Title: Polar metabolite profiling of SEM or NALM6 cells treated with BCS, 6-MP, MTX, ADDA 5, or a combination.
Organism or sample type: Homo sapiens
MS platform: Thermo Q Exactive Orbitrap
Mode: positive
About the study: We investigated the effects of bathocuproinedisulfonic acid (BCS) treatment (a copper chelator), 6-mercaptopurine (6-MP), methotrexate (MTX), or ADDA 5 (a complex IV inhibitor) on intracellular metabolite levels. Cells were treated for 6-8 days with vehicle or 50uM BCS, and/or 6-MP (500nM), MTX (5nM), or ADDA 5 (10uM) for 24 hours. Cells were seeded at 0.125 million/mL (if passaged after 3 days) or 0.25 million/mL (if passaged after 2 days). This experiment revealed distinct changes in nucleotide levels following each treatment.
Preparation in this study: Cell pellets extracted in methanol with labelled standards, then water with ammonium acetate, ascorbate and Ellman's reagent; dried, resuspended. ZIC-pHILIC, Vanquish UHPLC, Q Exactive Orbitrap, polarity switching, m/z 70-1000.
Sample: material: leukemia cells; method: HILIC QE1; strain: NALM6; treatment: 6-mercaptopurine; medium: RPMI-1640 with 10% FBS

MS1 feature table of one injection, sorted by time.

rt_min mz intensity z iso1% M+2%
16.95 187.144 4.5e4 - - -
16.95 76.059 3.6e4 - - -
16.97 278.903 3.3e4 - - -
16.97 140.045 3.1e4 - - -
17.00 355.154 3.9e4 - - -
17.00 168.029 3.3e4 - - -
17.00 240.159 3.0e4 - - -
17.03 177.087 3.1e5 - - -
17.03 322.031 3.9e4 - - -
17.03 155.118 3.8e4 - - -
17.06 354.151 4.1e4 - - -
17.06 163.079 3.3e4 - - -
17.08 199.169 3.4e4 - - -
17.08 190.034 3.2e4 - - -
17.11 119.085 2.8e5 - - -
17.11 301.089 4.2e4 - - -
17.11 174.001 4.2e4 - - -
17.11 181.122 3.1e4 - - -
17.11 158.986 2.9e4 - - -
17.14 173.136 4.6e4 - - -
17.14 226.159 4.0e4 - - -
17.14 184.108 3.3e4 - - -
17.19 248.091 3.9e4 - - -
17.22 621.192 4.6e4 - - -
17.22 261.120 4.0e4 - - -
17.22 273.167 4.0e4 - - -
17.22 135.055 3.2e4 - - -
17.22 121.101 2.9e4 - - -
17.25 352.921 3.8e4 - - -
17.25 166.013 3.5e4 - - -
17.25 153.000 3.3e4 - - -
17.25 137.096 3.3e4 - - -
17.30 209.164 3.5e4 - - -
17.30 170.044 3.1e4 - - -
17.33 118.090 4.0e4 - - -
17.36 155.118 4.2e4 - - -
